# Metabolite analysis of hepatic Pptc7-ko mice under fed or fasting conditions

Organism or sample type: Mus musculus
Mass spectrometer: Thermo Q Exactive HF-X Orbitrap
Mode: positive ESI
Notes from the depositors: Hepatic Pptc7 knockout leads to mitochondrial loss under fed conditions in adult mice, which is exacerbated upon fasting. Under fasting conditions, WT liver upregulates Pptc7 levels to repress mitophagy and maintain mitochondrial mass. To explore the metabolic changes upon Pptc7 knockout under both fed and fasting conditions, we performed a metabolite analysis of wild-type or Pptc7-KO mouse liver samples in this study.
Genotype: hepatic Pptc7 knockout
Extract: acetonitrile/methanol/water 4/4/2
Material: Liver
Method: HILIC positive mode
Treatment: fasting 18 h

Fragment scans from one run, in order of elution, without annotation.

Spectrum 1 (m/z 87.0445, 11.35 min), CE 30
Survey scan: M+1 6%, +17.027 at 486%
87.045 100
70.037 7
70.066 3
69.034 1

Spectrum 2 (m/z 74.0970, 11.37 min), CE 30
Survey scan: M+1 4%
74.097 100
56.050 6
57.034 3
57.045 1

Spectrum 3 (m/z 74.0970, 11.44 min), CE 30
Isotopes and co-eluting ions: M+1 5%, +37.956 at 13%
74.097 100
56.050 7
57.034 3
57.045 1

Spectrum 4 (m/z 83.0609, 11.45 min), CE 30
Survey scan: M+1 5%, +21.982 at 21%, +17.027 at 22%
83.061 100
56.050 5
55.055 2
55.030 1
54.034 1

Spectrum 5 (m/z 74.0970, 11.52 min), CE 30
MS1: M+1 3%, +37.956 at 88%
74.097 100
56.050 6
57.034 3
57.045 1

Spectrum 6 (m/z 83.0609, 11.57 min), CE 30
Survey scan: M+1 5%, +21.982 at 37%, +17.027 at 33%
83.061 100
56.050 5
55.030 1
54.034 1
55.055 1

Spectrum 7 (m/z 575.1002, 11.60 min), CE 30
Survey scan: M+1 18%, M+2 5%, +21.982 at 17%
152.057 100

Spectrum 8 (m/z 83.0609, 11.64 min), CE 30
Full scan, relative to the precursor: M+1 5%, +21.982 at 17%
83.061 100
56.050 5
55.055 1
53.037 1

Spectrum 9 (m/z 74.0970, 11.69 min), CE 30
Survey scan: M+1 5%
74.097 100
56.050 7
57.034 3
57.045 1

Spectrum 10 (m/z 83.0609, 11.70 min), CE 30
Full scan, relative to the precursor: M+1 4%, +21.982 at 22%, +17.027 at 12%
83.061 100
56.050 5

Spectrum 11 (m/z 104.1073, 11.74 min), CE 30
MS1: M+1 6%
104.107 100
60.081 24
58.066 3

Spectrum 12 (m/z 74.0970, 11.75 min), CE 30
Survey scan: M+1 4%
74.097 100
56.050 6
57.034 3
57.045 1

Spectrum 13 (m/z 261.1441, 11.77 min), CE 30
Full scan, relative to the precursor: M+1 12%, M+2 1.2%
261.144 100
215.139 11

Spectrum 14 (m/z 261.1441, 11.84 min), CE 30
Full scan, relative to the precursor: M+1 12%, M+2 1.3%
261.144 100
215.139 11

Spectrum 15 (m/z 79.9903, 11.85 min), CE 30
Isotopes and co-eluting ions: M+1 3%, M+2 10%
53.039 100

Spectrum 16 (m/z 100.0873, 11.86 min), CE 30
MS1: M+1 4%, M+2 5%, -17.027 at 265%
83.061 100
100.087 63
56.050 10

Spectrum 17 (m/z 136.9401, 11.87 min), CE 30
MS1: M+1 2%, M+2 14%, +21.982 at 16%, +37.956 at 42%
133.896 100

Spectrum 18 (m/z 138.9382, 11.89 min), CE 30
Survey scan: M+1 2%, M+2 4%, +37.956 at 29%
111.092 100
98.097 78
70.066 68
58.060 42
101.063 42
58.921 38

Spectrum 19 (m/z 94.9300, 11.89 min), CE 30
94.930 100
68.050 2
67.055 1

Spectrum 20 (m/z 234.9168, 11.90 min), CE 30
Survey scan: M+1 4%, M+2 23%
136.940 100

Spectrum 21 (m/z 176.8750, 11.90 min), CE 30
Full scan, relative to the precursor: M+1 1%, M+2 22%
176.875 100
136.062 1

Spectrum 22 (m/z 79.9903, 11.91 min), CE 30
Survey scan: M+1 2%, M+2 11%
77.513 100
70.576 85
52.836 81
74.548 78
54.028 77
67.459 75

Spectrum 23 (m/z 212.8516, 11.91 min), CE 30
212.852 100
94.930 1

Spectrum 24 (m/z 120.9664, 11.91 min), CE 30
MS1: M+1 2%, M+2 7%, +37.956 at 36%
80.314 100
82.755 90
51.650 87

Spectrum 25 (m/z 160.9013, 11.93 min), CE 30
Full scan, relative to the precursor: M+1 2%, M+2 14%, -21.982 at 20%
160.901 100
161.071 1

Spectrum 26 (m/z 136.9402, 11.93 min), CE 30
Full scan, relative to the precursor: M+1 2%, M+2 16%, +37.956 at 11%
120.680 100
51.274 94
69.277 90
113.200 86
73.098 85
129.490 84
87.981 79

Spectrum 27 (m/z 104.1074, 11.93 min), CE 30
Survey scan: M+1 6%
104.107 100
60.081 26
58.066 3

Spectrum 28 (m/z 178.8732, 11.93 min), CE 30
178.873 100
179.063 2

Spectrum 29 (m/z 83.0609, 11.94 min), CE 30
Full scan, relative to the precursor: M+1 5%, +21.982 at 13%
83.061 100
56.050 4
72.756 2
54.504 2
67.589 2
69.133 2

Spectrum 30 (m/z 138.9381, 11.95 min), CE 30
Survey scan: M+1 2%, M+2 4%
126.149 100
134.325 94
72.836 83
74.818 80
50.764 80
133.372 79
78.602 78
124.444 78
69.384 71
70.510 70
